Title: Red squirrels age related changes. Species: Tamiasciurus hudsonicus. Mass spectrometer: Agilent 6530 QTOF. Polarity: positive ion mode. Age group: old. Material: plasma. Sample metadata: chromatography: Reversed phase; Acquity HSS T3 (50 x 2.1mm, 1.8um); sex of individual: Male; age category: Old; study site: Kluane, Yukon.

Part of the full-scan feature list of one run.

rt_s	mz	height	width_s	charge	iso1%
1594	629.518	3.7e3	5	1	33
1594	870.746	3.6e3	10	-	-
1594	705.573	3.6e3	18	-	-
1594	897.720	3.3e3	4	-	-
1594	642.568	3.2e3	5	1	49
1595	995.664	4.3e3	7	1	71
1595	205.988	3.1e3	17	-	-
1597	619.297	2.8e3	14	-	-
1598	812.618	1.7e4	8	-	-
1598	435.306	3.9e3	8	2	68
1598	832.645	3.3e3	5	2	57
1598	426.320	1.5e4	8	2	53
1599	159.982	6.3e3	21	-	-
1599	852.670	3.6e3	4	-	-
1599	894.668	3.3e3	3	-	-
1599	667.530	1.5e4	9	1	50
1599	101.965	5.7e3	21	-	-
1599	618.581	3.9e3	6	1	50
1600	935.741	3.6e3	4	-	-
1600	891.710	3.1e3	10	-	-
1600	686.572	3.0e3	9	-	-
1600	608.998	2.8e3	21	-	-
1600	605.479	2.8e3	6	1	44
1601	879.735	4.5e3	21	-	-
1601	850.651	3.9e3	5	-	-
1601	959.743	3.5e3	18	-	-
1602	889.949	6.2e3	17	1	58
1602	936.024	4.4e3	5	-	-
1602	940.025	3.4e3	22	-	-
1602	851.909	2.9e3	5	-	-
1603	756.798	4.1e3	5	1	63
1603	850.892	3.6e3	8	-	-
1603	695.759	1.4e4	22	1	56
1603	853.964	4.4e3	20	-	-
1604	701.739	7.9e3	15	1	50
1604	866.924	5.1e3	5	1	70
1604	929.027	4.7e3	23	-	-
1604	923.017	3.9e3	6	-	-
1604	155.011	3.6e3	22	-	-
1604	907.023	3.2e3	24	-	-
1604	206.009	3.1e3	22	-	-
1604	798.884	3.0e3	11	1	66
1604	788.846	5.9e3	23	-	-
1604	98.957	3.0e3	22	-	-
1604	717.743	2.9e3	6	-	-
1605	828.886	1.0e4	7	1	56
1605	931.080	2.9e3	3	-	-
1605	749.758	2.8e3	12	1	62
1605	786.820	7.7e3	22	-	-
1605	182.985	6.2e3	22	-	-
1605	138.976	4.0e3	22	-	-
1605	820.898	3.8e3	9	1	56
1606	169.996	6.3e3	22	-	-
1606	176.967	5.2e3	22	-	-
1606	885.985	3.3e3	11	-	-
1606	186.005	3.0e3	20	-	-
1606	789.845	2.9e3	14	-	-
1606	215.012	2.9e3	13	-	-
1607	928.014	6.5e3	23	-	-
1607	577.663	1.2e4	6	1	44
1607	840.890	4.7e3	4	-	-
1607	960.024	3.8e3	19	1	72
1607	901.004	3.7e3	22	-	-
1607	898.000	3.3e3	17	-	-
1607	317.298	3.2e3	6	2	42
1608	612.712	7.3e3	6	1	48
1609	899.998	5.5e3	22	-	-
1609	915.016	3.4e3	11	-	-
1609	774.829	3.9e3	7	-	-
1609	74.088	3.0e3	22	-	-
1610	838.872	1.4e4	11	1	56
1610	903.011	1.2e4	22	-	-
1610	825.899	4.3e3	15	1	39
1610	427.892	3.9e3	14	-	-
1610	894.992	3.1e3	19	-	-
1611	901.988	1.8e4	22	-	-
1611	145.960	1.7e4	22	-	-
1611	608.751	4.0e3	8	1	40
1611	891.976	3.5e3	21	-	-
1611	609.152	2.9e3	20	-	-
1611	784.803	2.8e3	12	-	-
1612	186.998	1.5e4	22	-	-
1612	141.964	1.3e4	22	-	-
1612	630.742	8.5e3	8	1	49
1612	567.492	3.0e3	6	1	39
1612	824.905	8.7e3	11	-	-
1612	147.961	2.8e3	22	-	-
1613	669.733	1.7e4	22	-	-
1613	141.000	1.3e4	22	-	-
1613	672.754	7.0e3	22	1	55
1613	782.812	5.1e3	8	1	53
1613	174.971	7.7e3	22	-	-
1613	924.015	3.8e3	17	-	-
1613	690.794	3.2e3	20	-	-
1614	173.975	7.0e3	22	-	-
1615	670.737	8.0e3	22	-	-
1615	882.002	5.7e3	22	-	-
1615	897.019	4.1e3	22	-	-
1615	690.801	3.4e3	7	-	-
1615	925.039	3.0e3	22	-	-
